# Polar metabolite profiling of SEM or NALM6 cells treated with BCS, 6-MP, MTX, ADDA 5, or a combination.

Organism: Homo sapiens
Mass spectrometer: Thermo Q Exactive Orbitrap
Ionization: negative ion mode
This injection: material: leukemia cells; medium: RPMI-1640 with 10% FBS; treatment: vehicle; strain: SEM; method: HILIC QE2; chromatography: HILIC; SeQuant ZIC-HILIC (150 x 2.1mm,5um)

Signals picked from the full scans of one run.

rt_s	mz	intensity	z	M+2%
129	242.053	2.8e6	1	3
132	242.177	1.8e7	1	1
132	272.063	5.9e6	1	4
132	254.052	2.5e6	1	7
133	302.061	1.4e7	1	4
134	346.051	1.3e7	1	4
135	268.073	5.4e6	1	1
135	129.094	3.6e6	1	-
138	228.161	2.7e6	1	-
143	277.029	5.8e6	1	4
144	135.058	1.2e9	1	-
144	121.042	7.2e7	1	-
144	165.068	6.3e7	1	-
144	149.037	4.2e7	1	-
144	237.052	4.0e7	1	1
144	155.987	3.6e7	1	29
144	151.053	2.4e7	1	-
144	475.111	1.0e7	1	4
144	236.003	9.4e6	1	7
144	161.037	8.0e6	1	-
144	115.078	7.3e6	1	-
144	192.014	6.2e6	1	-
144	518.051	6.0e6	1	2
144	125.989	5.6e6	-	-
144	334.051	4.3e6	1	6
144	199.977	3.4e6	1	47
144	141.984	3.4e6	-	-
144	117.047	3.3e6	-	-
144	126.997	3.0e6	-	-
144	560.993	2.9e6	1	4
144	515.982	2.7e6	1	-
144	150.045	2.6e6	-	-
144	123.058	2.5e6	-	-
144	109.042	2.5e6	-	-
144	279.992	2.4e6	1	-
145	133.042	8.8e6	-	-
149	147.058	2.7e6	1	-
151	135.053	2.9e6	-	-
153	381.981	1.3e7	-	-
154	182.988	8.7e6	1	5
164	364.061	7.6e6	-	-
168	170.003	6.9e6	1	30
177	178.993	1.7e7	-	-
177	94.981	2.8e6	-	-
178	222.983	2.6e6	-	-
179	148.995	1.5e7	-	-
182	339.030	4.5e6	1	5
184	366.970	3.4e6	-	-
188	397.947	3.2e6	-	-
191	197.988	5.7e7	1	5
193	94.981	2.6e6	-	-
200	378.988	3.6e6	-	-
202	410.960	2.9e7	-	-
202	142.964	3.2e6	-	-
204	382.974	2.8e6	-	-
205	411.964	4.8e6	-	-
205	319.970	9.2e6	-	-
205	94.981	2.8e6	-	-
207	170.011	1.3e7	-	-
207	167.995	6.1e6	-	-
207	152.973	3.8e6	-	-
207	290.979	3.4e6	-	-
208	459.912	5.6e6	-	-
210	458.909	3.2e7	-	-
210	381.970	1.6e7	-	-
210	135.058	1.0e7	-	-
211	274.984	6.6e6	-	-
211	175.026	2.4e6	1	-
212	460.904	5.5e6	-	-
212	142.964	5.1e6	-	-
212	124.993	3.5e6	-	-
214	151.965	2.5e6	-	-
215	365.975	2.6e7	1	-
220	426.938	2.2e8	1	12
220	129.021	3.4e7	1	-
220	292.965	2.2e7	-	-
220	338.958	1.6e7	1	-
220	101.025	6.2e6	1	-
220	123.010	4.2e6	1	5
220	294.960	3.2e6	-	-
220	367.971	2.5e6	-	-
220	211.073	2.3e6	-	-
221	142.964	7.0e6	-	-
221	111.010	5.9e6	-	-
221	150.987	2.8e6	-	-
222	429.936	4.1e6	-	-
223	185.965	5.9e6	-	-
223	99.009	2.8e6	-	-
223	293.968	2.7e6	1	-
223	340.954	2.4e6	-	-
224	153.994	5.3e6	-	-
225	186.958	8.2e6	-	-
227	184.962	8.7e7	-	-
227	142.964	7.2e6	-	-
227	291.957	3.4e6	-	-
227	167.990	3.3e6	1	-
227	170.959	3.2e6	-	-
227	114.970	2.5e6	-	-
228	154.964	5.1e7	1	3
228	126.970	2.6e7	-	-
228	228.951	1.1e7	-	-
228	822.913	4.7e6	-	-
230	124.995	1.0e7	-	-
231	153.068	7.3e6	-	-
231	382.947	2.8e6	-	-
233	153.994	7.0e6	-	-
233	156.960	5.1e6	-	-
233	258.090	3.8e6	-	-
234	121.001	3.8e6	-	-
236	289.954	5.2e6	-	-
236	106.997	2.8e6	-	-
240	123.058	7.9e6	-	-
240	257.873	5.6e6	-	-
240	106.997	2.6e6	-	-
240	394.760	2.6e6	-	-
241	258.093	6.2e6	1	-
241	395.176	2.9e6	-	-
241	128.965	2.5e6	-	-
243	258.089	5.9e6	-	-
243	306.971	2.3e6	-	-
244	395.168	2.8e6	-	-
244	257.871	7.3e6	1	-
244	136.005	3.3e6	-	-
247	121.001	4.7e6	-	-
249	229.959	6.3e6	-	-
251	257.875	6.6e6	-	-
251	258.093	7.3e6	1	-
251	226.009	4.8e6	-	-
251	395.174	3.4e6	-	-
253	258.088	6.7e6	-	-
253	138.970	3.6e6	-	-
253	82.996	3.2e6	-	-
254	395.167	2.8e6	-	-
257	153.994	1.1e7	1	-
257	258.024	2.4e6	-	-
259	258.095	7.0e6	-	-
259	94.996	4.2e6	-	-
262	124.995	1.7e7	-	-
262	153.994	1.2e7	-	-
262	168.985	1.2e7	-	-
262	306.971	4.3e6	-	-
262	395.179	2.8e6	-	-
262	257.951	2.4e6	-	-
262	147.016	2.4e6	-	-
266	257.875	6.8e6	-	-
266	394.763	2.7e6	-	-
266	258.011	2.9e6	-	-
266	173.008	2.4e6	-	-
267	107.992	1.4e7	-	-
267	228.979	1.0e7	-	-
267	261.974	3.3e6	-	-
269	257.874	8.7e6	1	14
269	382.966	6.7e6	1	-
269	394.761	3.8e6	-	-
270	307.004	4.3e6	-	-
270	395.178	4.0e6	-	-
270	164.019	3.2e6	-	-
270	258.008	2.8e6	-	-
270	176.985	2.7e6	-	-
270	155.977	2.5e6	-	-
272	258.091	1.0e7	-	-
272	183.972	4.0e6	-	-
272	154.995	2.5e6	-	-
273	106.997	6.6e6	-	-
273	257.869	6.5e6	-	-
273	154.998	2.4e6	-	-
275	201.993	1.2e7	-	-
275	138.003	7.8e6	-	-
275	257.939	2.3e6	-	-
276	258.094	9.1e6	-	-
276	177.980	5.6e6	-	-
276	168.047	3.4e6	-	-
277	152.990	2.0e8	1	5
277	110.992	8.7e7	-	-
277	139.987	4.6e6	-	-
279	395.008	2.5e6	-	-
279	245.982	1.8e7	-	-
279	193.009	8.4e6	-	-
279	94.996	5.9e6	-	-
279	123.996	4.9e6	-	-
279	124.988	4.1e6	-	-
279	129.021	2.7e6	-	-
280	350.976	7.3e7	-	-
280	138.993	3.3e6	-	-
280	87.996	3.0e6	-	-
280	262.983	2.8e6	-	-
280	176.985	2.7e6	-	-
280	233.977	2.7e6	-	-
280	140.992	2.3e6	-	-
281	394.760	5.0e6	-	-
281	258.087	3.8e6	-	-
282	185.970	6.1e6	-	-
282	261.974	4.1e6	-	-
282	395.179	3.6e6	-	-
283	135.988	1.0e7	-	-
283	112.988	5.1e6	-	-
283	184.024	3.8e6	-	-
283	394.923	2.9e6	-	-
283	307.130	2.6e6	-	-
283	198.015	2.4e6	-	-
285	110.992	8.4e7	-	-
285	305.970	6.0e6	-	-
285	301.011	5.6e6	-	-
285	207.983	3.7e6	-	-
286	122.993	6.7e7	-	-
286	230.990	4.0e7	-	-
286	231.983	3.1e7	-	-
286	274.980	1.1e7	-	-
286	257.874	1.1e7	-	-
286	232.994	4.9e6	-	-
286	134.008	4.8e6	-	-
286	261.990	2.4e6	-	-
287	258.978	8.4e6	-	-
287	306.845	2.4e6	-	-
288	196.980	1.3e7	-	-
288	234.985	3.4e6	-	-
288	258.012	2.9e6	-	-
289	273.976	6.9e7	-	-
289	244.974	1.2e7	-	-
289	394.762	4.8e6	-	-
289	246.985	2.8e6	-	-
290	153.994	1.0e7	-	-
290	258.004	5.3e6	-	-
290	106.997	5.3e6	-	-
290	153.990	3.5e6	-	-
290	154.997	3.3e6	-	-
292	275.980	6.0e7	-	-
292	212.018	3.9e6	-	-
293	110.992	7.8e7	-	-
293	232.974	3.4e7	1	-
293	164.019	2.8e6	-	-
294	395.175	6.1e6	-	-
294	307.128	2.5e6	-	-
295	140.983	2.1e7	-	-
295	258.008	4.2e6	-	-
296	304.978	8.8e6	-	-
296	229.987	3.2e8	-	-
296	226.009	6.6e6	-	-
296	306.971	5.9e6	-	-
296	152.986	2.6e6	-	-
296	229.016	2.6e6	-	-
296	152.986	2.6e6	-	-
296	147.016	2.3e6	-	-
297	225.998	4.2e6	-	-
298	138.987	4.5e8	-	-
298	257.996	2.5e7	-	-
298	230.982	1.4e7	-	-
298	258.092	1.2e7	-	-
298	352.971	8.3e6	-	-
298	256.974	6.5e6	-	-
298	106.997	5.9e6	-	-
298	87.996	3.7e6	-	-
298	206.991	3.7e6	-	-
299	303.975	5.7e7	-	-
299	242.982	2.5e7	1	-
299	217.987	1.3e7	1	-
299	351.979	1.1e7	-	-
299	198.003	5.3e6	-	-
299	154.997	3.2e6	-	-
301	153.990	2.7e6	-	-
302	139.991	2.9e7	-	-
302	199.011	2.3e7	-	-
302	227.005	2.2e7	-	-
302	257.870	1.1e7	1	-
302	174.985	5.9e6	-	-
302	228.997	4.2e6	-	-
302	176.985	3.3e6	-	-
302	108.005	2.6e6	-	-
303	203.995	1.1e7	-	-
303	204.980	1.0e7	-	-
303	394.923	3.4e6	-	-
303	164.019	3.0e6	-	-
303	258.024	2.7e6	-	-
303	306.842	2.6e6	-	-
303	189.980	2.5e6	-	-
305	110.992	8.4e7	-	-
305	189.993	6.1e6	-	-
305	257.959	5.6e6	-	-
306	307.000	2.5e6	-	-
306	213.992	2.9e7	-	-
306	134.008	4.9e6	-	-
306	257.955	3.5e6	-	-
307	395.008	3.6e6	-	-
309	310.977	2.6e6	-	-
309	153.994	1.1e7	-	-
309	257.871	1.1e7	-	-
309	87.996	4.5e6	-	-
309	247.977	2.3e6	-	-
310	261.214	3.9e6	-	-
311	139.991	3.1e7	1	-
311	205.987	2.9e7	-	-
311	215.995	8.0e6	-	-
311	306.971	5.3e6	-	-
311	202.988	4.2e6	-	-
311	154.997	3.2e6	-	-
311	229.016	3.1e6	-	-
311	229.999	2.3e6	-	-
312	257.982	3.4e9	1	11
312	197.988	1.4e8	-	-
312	231.990	3.4e7	-	-
312	261.981	3.1e7	-	-
312	233.982	2.8e7	-	-
312	216.979	1.3e7	-	-
312	162.003	9.7e6	-	-
312	234.970	3.9e6	-	-
314	307.004	5.5e6	-	-
315	172.024	1.1e7	-	-
315	123.988	4.7e6	-	-
315	201.022	4.5e6	-	-
315	152.986	2.4e6	-	-
316	258.008	3.9e6	-	-
316	257.951	3.4e6	-	-
318	395.015	2.4e6	-	-
318	257.970	2.3e7	-	-
318	124.000	1.4e7	-	-
318	198.991	1.3e7	-	-
318	153.994	1.1e7	-	-
318	278.984	7.8e6	-	-
318	306.971	6.3e6	-	-
318	306.967	6.2e6	-	-
318	306.842	3.3e6	-	-
319	261.974	3.4e6	-	-
319	258.012	2.9e6	-	-
321	200.018	3.2e7	-	-
321	214.988	6.0e6	-	-
321	188.985	5.1e6	-	-
321	247.978	2.8e6	-	-
322	258.000	1.0e7	-	-
322	277.975	6.2e6	-	-
322	168.047	4.1e6	-	-
322	257.955	3.4e6	-	-
323	394.766	2.4e6	-	-
324	94.996	5.8e6	-	-
324	87.996	5.1e6	-	-
324	206.991	3.9e6	-	-
324	234.985	3.8e6	-	-
325	214.996	4.7e6	-	-
325	138.993	3.1e6	-	-
325	138.970	2.9e6	-	-
325	153.990	2.8e6	-	-
327	257.993	1.8e7	-	-
327	175.011	8.5e6	-	-
327	260.969	3.8e6	-	-
327	198.015	2.7e6	-	-
327	233.977	2.4e6	-	-
328	258.095	8.5e6	-	-
328	257.875	8.1e6	-	-
328	306.971	5.5e6	-	-
328	228.009	3.2e6	-	-
328	152.986	3.0e6	-	-
328	307.132	2.8e6	-	-
330	394.944	1.8e7	-	-
330	309.985	1.2e7	-	-
330	153.994	1.1e7	-	-
330	212.985	9.8e6	-	-
330	394.754	7.2e6	-	-
330	394.931	6.2e6	-	-
330	307.004	6.1e6	-	-
330	98.743	5.7e6	-	-
330	111.996	5.4e6	-	-
330	152.986	3.2e6	-	-
330	207.983	2.8e6	-	-
331	260.981	4.0e7	-	-
331	135.988	8.0e6	-	-
331	305.979	2.7e6	-	-
331	229.999	2.4e6	-	-
332	394.992	1.9e7	-	-
332	258.978	1.3e7	-	-
332	174.003	5.4e6	-	-
332	124.988	4.2e6	-	-
332	215.988	4.1e6	-	-
334	170.996	9.8e6	-	-
334	199.983	8.5e6	-	-
334	138.993	3.5e6	-	-
335	394.987	1.1e7	-	-
335	395.174	7.2e6	1	-
335	201.003	7.0e6	-	-
335	176.985	3.1e6	-	-
335	154.996	3.0e6	-	-
335	262.983	2.8e6	-	-
336	394.764	3.7e6	-	-
337	169.993	1.3e8	-	-
337	308.981	9.4e7	-	-
337	110.992	8.1e7	-	-
337	276.988	6.9e7	-	-
337	138.021	4.5e7	-	-
337	151.982	1.0e7	-	-
337	171.989	7.0e6	-	-
337	174.985	4.2e6	-	-
337	235.978	3.2e6	-	-
337	207.983	2.9e6	-	-
337	82.996	2.6e6	-	-
338	793.941	3.8e7	1	-
338	171.016	8.9e6	-	-
338	262.989	7.9e6	-	-
339	394.916	2.5e6	-	-
340	790.941	5.1e8	1	-
340	153.998	3.8e8	1	5
340	396.960	2.3e8	-	-
340	87.885	2.3e7	-	-
